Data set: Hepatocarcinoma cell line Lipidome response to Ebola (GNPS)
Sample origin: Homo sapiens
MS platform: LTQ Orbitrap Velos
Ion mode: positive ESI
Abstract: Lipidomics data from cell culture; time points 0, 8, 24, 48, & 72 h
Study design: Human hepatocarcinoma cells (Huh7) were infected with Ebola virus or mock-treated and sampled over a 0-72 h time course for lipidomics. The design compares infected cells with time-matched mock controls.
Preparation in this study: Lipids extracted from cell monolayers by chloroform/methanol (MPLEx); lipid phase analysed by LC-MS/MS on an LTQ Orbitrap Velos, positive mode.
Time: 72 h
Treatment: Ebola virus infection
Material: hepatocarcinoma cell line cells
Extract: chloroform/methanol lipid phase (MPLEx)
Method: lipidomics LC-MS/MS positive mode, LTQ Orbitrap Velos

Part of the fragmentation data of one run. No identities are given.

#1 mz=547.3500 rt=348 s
strong (>30%): 529.4017 530.3611
medium (5-30%): 269.0564 311.3138 359.2961 362.3210 393.3768 403.3467 417.0844 447.3146 459.3596 473.4272 485.3700 487.3775 488.3279 489.2601 503.4332 511.4551 512.3968 528.4960 538.2534
weak (<5%): 137.0277 169.0634 207.0468 292.1591 317.1948 333.0647 342.1968 343.2798 387.3481 389.1311 429.3688 458.4223 471.2732 505.3281 539.0545

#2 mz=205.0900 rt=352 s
strong (>30%): 149.0881 163.1358 187.1676
medium (5-30%): 123.0525 135.1317 145.1432 147.0707 159.1820 164.0440 177.1353
weak (<5%): 107.1279 176.2116 190.1822

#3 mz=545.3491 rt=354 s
strong (>30%): 527.5674 528.4069
medium (5-30%): 195.0967 199.0479 221.1101 230.0059 236.1193 259.2654 273.8396 301.7277 303.0111 341.1105 342.3201 353.3885 362.2711 363.3740 365.4429 371.2163 387.1071 407.4563 441.4219 445.2264 451.3840 457.5605 470.3157 471.4034 485.3960 487.5073 489.3958 491.5117 499.5264 508.4525 509.5848 511.7950 513.4169 526.7452

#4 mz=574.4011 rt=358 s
strong (>30%): 539.5051 555.8594 556.5981 557.4293
medium (5-30%): 137.1405 153.1928 181.1676 195.1668 253.1002 255.2666 271.3245 327.3344 330.1705 343.4029 371.2893 383.2336 386.1940 389.2742 401.3173 432.2320 443.4569 444.3537 479.2947 485.4638 487.4987 497.3852 498.2221 499.4046 511.5738 513.3872 514.4290 515.4155 516.4029 521.4899 523.4216 538.8078

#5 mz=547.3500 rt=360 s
strong (>30%): 529.4447 530.4601
medium (5-30%): 267.2857 361.2445 417.3581 433.3143 459.4900 485.4840 487.4109 488.3970 489.4153 501.4489 512.3742 528.4084 538.2228
weak (<5%): 179.0995 247.2008 291.3514 331.2120 363.1367 371.1815 373.2881 377.4256 389.3646 431.3522 432.2984 449.4095 471.2999 499.3627 503.5488 511.4820 515.4783 538.9301

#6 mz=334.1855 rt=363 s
strong (>30%): 101.0883 157.1576 316.2795 317.1226
medium (5-30%): 97.1264 109.1357 111.1465 113.1317 115.1468 125.1174 127.1577 137.0589 139.1219 149.0832 155.2028 167.0928 169.1476 171.1887 199.1886 204.1731 220.1797 238.2885 257.2611 274.2319 277.2969 288.3305 298.1406 299.1525 315.3684
weak (<5%): 131.0667 183.1063 187.0283 194.1756 221.2478 243.2381 276.2417

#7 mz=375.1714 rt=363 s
strong (>30%): 263.0471 319.1097 375.1727

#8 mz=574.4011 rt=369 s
strong (>30%): 539.4650 555.9864 557.3095
medium (5-30%): 111.1082 147.1927 169.1338 173.1464 177.1198 195.2327 235.1373 255.2952 315.3054 326.7395 343.1780 349.1451 354.3456 362.2861 372.4449 377.1759 383.3387 401.3147 413.1761 431.4336 445.4748 460.4424 473.3833 479.3338 481.1351 486.2817 487.2734 516.4993 521.4939 523.8290 529.5469 537.5270 538.4911

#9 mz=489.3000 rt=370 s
strong (>30%): 376.1760 377.1787
medium (5-30%): 112.0556 116.1029 123.0988 220.8509 222.2448 231.0400 263.0323 293.9474 302.3496 320.1095 321.1162 375.1681 383.6653 433.2451

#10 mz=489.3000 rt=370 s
strong (>30%): 432.3356 433.2884
medium (5-30%): 376.2455 377.2348
weak (<5%): 431.3913

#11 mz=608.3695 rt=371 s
strong (>30%): 589.5673 590.4717 591.3965
medium (5-30%): 141.0667 153.0615 181.1689 184.9152 248.1831 275.2173 316.2098 324.1599 364.1977 377.4590 389.4074 395.1884 433.3437 435.0683 451.5377 461.4189 478.4524 479.3781 503.6086 519.4041 521.4152 545.4796 546.4868 548.4977 549.4283 550.4134 551.2387 552.4501 561.3970 563.4107 564.5106 571.5080 573.4091

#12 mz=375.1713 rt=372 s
strong (>30%): 263.0470 319.1095 375.1724

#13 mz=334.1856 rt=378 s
strong (>30%): 316.1793 317.0748
medium (5-30%): 97.1344 99.1001 101.0753 113.0707 124.9723 139.0932 141.1676 149.0882 159.1676 167.1754 169.0737 171.1844 204.0784 264.2338 271.0218 274.1682 298.3511 299.2495
weak (<5%): 95.1198 127.1172 131.0599 143.1558 155.1418 161.0780 164.1577 203.1781 213.2437 246.2410 276.2079 306.3564 311.2161

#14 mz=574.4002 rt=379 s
strong (>30%): 389.3960 539.4399 556.4670 557.3882
medium (5-30%): 123.1340 137.1705 151.1659 169.1649 179.1279 197.1951 215.0978 227.1980 253.2515 269.2507 295.2395 311.3553 327.2305 351.3227 367.2381 369.2658 401.2213 443.4027 444.3506 453.1918 479.4327 485.4477 497.4866 499.4567 514.4775 515.4125 516.4402 521.4780 529.6658 530.5333 538.5488 555.5020

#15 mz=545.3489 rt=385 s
strong (>30%): 485.4625 527.4576 528.4014
medium (5-30%): 345.2366 355.3177 401.3679 415.3293 425.3256 431.4110 441.3964 457.3326 469.4412 484.8355 487.3727 499.5409 501.4850 509.5232 510.4988 526.5056
weak (<5%): 123.1076 255.2968 353.3517 357.2437 363.0437 371.3950 372.3293 377.3704 399.2545 407.3870 409.4026 414.3976 433.4635 445.0611 447.4294 456.2685 494.4180

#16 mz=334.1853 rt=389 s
strong (>30%): 115.0318 316.2966 317.1831
medium (5-30%): 97.1165 101.0945 111.1308 113.0453 123.1236 124.0797 125.1656 137.0892 149.0960 155.0638 157.0690 167.1770 169.1810 173.1999 180.2313 187.1276 190.0428 204.2105 205.2637 221.2100 246.1647 257.2066 274.3406 276.2331 292.2224 298.2154 299.1755 306.3744 315.2674
weak (<5%): 90.8770 191.2096 220.2078 290.1771

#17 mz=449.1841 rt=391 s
strong (>30%): 243.0018 417.1615
medium (5-30%): 146.9865 431.3152
weak (<5%): 164.9911 361.1601

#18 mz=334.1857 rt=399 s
strong (>30%): 316.1657 317.2304
medium (5-30%): 85.0689 97.1265 99.0898 101.0514 109.1194 111.0985 113.0733 115.1151 117.1212 120.0546 123.1353 125.0245 127.1592 137.1053 138.1497 149.0375 157.1510 164.1368 165.1726 167.1931 169.1872 171.1299 211.2649 215.2223 243.2006 256.1302 257.2279 271.1227 274.2994 275.2741 278.3238 288.2702 292.2509 299.2998

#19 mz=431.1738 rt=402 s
strong (>30%): 271.2260 335.1944 375.1378
medium (5-30%): 215.1746 241.2361 243.1599 279.1387 319.0603 353.2033 413.3433
weak (<5%): 159.1392 223.0713

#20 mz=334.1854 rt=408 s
strong (>30%): 119.0855 120.0889 213.2409
medium (5-30%): 212.2375
weak (<5%): 121.0926

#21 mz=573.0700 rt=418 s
strong (>30%): 517.0591 537.3898 554.4202 555.4114
medium (5-30%): 137.0978 229.1738 235.0229 253.1065 255.2748 269.3369 283.2822 311.0852 327.2315 328.2154 329.2421 335.4125 369.2819 381.3466 383.2752 387.4019 399.1595 440.2849 441.3392 442.2150 443.2737 473.3744 484.5633 485.4729 495.3181 513.4893 515.3509 519.4626 527.7042 529.4252 538.4661 556.4195

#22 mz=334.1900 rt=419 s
strong (>30%): 119.0855 120.0889 213.2407
medium (5-30%): 212.2374
weak (<5%): 115.0757 123.0798 214.2440

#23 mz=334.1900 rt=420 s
strong (>30%): 119.1219 120.1105 212.2394 299.0474 316.3020 317.2270
medium (5-30%): 97.0542 99.1293 101.0036 109.1289 111.1108 113.1053 115.1542 118.0645 121.1340 123.1391 131.1001 136.1539 141.1091 149.0721 155.1565 157.0992 167.1682 169.2199 171.1179 190.2370 214.2299 215.2552 219.1612 220.2007 227.1736 228.2527 257.1910 274.1719 290.2559 315.2543

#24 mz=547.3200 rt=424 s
strong (>30%): 529.4561 530.4341
medium (5-30%): 184.0763 417.3014 459.3423 485.4920 487.3518 489.3748 501.4906 528.4650
weak (<5%): 403.2777 510.8366 511.5249

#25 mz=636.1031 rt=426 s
strong (>30%): 618.5241 619.2253
medium (5-30%): 184.1593 505.4101 506.4879 573.6710 575.4985 576.4126 577.5296 589.5888 617.5605
weak (<5%): 185.1244 391.3362 419.2997 461.4292 463.3959 533.4702 547.5566 578.5420 601.4738

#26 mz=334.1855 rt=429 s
strong (>30%): 119.0856 120.0889
medium (5-30%): 212.2374 213.2409
weak (<5%): 215.2565

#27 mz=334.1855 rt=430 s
strong (>30%): 119.0801 120.0831 213.2708 214.2744 316.2637 317.2548
medium (5-30%): 121.0891 171.1694 274.1999 299.2212
weak (<5%): 91.1161 149.1940 151.1573 167.1637 298.3022 315.1792

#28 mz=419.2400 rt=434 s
strong (>30%): 363.1894 401.3328
medium (5-30%): 109.0426 123.0891 305.1314 331.2845 359.2202 361.2403 373.3701 375.3268 377.2426 383.3424 391.4634 400.3464 402.3406
weak (<5%): 151.1845 163.1940 191.1775 221.2040 235.2328 249.2368 275.2844 289.2310 291.2937 319.2130 384.2161

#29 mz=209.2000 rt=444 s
strong (>30%): 149.0429 167.0598 191.0725
medium (5-30%): 182.2257
weak (<5%): 113.0617 135.0936 151.1350 181.1362 190.1843

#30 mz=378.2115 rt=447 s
strong (>30%): 97.0907 99.1232 101.1025 113.1555 115.0443 123.0416 141.1002 157.0486 248.1021 359.3478 360.3417 361.2370
medium (5-30%): 95.0548 121.1133 131.1612 137.1216 142.1352 151.1751 155.0955 171.1316 178.1579 179.1900 195.1407 220.2802 231.0488 289.1807 290.3329 293.3442 301.1158 303.2174 311.3169 318.1326 320.2855 327.2692 335.2866 342.2146

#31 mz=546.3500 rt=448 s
strong (>30%): 184.0404 528.3641
medium (5-30%): 489.2556 529.3656
weak (<5%): 511.0820

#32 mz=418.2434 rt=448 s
strong (>30%): 363.2021 401.3501
medium (5-30%): 123.0698 275.2860 331.3250 345.3039 359.1466 361.2941 373.4485 375.3795 377.3450 383.4181 400.4040 402.3490
weak (<5%): 127.1344 157.1383 191.2133 193.2200 207.1866 263.1210 277.1405 289.1700 291.2038 293.2962 305.2006 307.2992 319.2502 343.3764 365.3454 384.2900 391.4460

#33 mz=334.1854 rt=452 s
strong (>30%): 316.2764 317.2389
medium (5-30%): 109.1314 113.1373 115.1364 123.1376 125.1631 127.1169 137.1219 141.1292 149.0600 155.0932 157.1898 160.1975 164.1749 166.1702 167.1655 169.1625 171.2177 187.0463 188.1799 204.1584 212.2610 241.2984 257.1870 271.2276 274.2727 276.0313 288.2936 292.2198 298.1886 299.2100 306.2801
weak (<5%): 177.1481 185.2363 245.0817

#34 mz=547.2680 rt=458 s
strong (>30%): 104.1068 184.0735
medium (5-30%): 185.0771 528.3444
weak (<5%): 105.1102 529.3463

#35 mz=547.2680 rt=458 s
strong (>30%): 184.0419 528.4166 529.4229
medium (5-30%): 486.3962 487.4781 511.3373 530.4800
weak (<5%): 417.3136 489.4272 512.2805

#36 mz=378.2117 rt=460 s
strong (>30%): 97.0993 99.0332 101.1111 115.1286 123.1473 141.1445 248.1908 321.0725 322.0431 359.7699 360.4079 361.2968
medium (5-30%): 93.1240 95.0575 109.1282 121.1630 131.1375 133.1724 134.0219 137.1162 138.1656 153.1348 157.1113 178.1729 181.2006 195.1793 196.0948 215.2095 280.1724 295.2350 311.1221 318.1382 319.2248 334.3638 343.2993 358.7373

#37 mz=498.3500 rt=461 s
strong (>30%): 104.1068 184.0733 185.0769
medium (5-30%): 105.1102 186.0777 480.3337 498.3454

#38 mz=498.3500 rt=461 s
strong (>30%): 184.0959 479.4034 480.3820
medium (5-30%): 185.0826
weak (<5%): 104.1001

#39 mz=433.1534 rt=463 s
strong (>30%): 279.1095 335.2191 377.1155
medium (5-30%): 215.1523 223.0887 245.0102 271.2302 321.0682 415.3214

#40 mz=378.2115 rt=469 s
strong (>30%): 97.1322 99.0632 101.1309 115.0426 248.1486 359.3698 360.3152 361.1908
medium (5-30%): 83.0345 95.1168 113.0285 117.1513 123.0626 124.1365 125.1027 137.1680 139.0526 141.0930 151.1871 155.0622 157.1572 159.1739 191.2249 195.2105 196.1743 231.2585 243.2478 280.1077 285.3347 315.3906 318.3551 319.3120 320.3528 322.0615 335.1328 363.1721
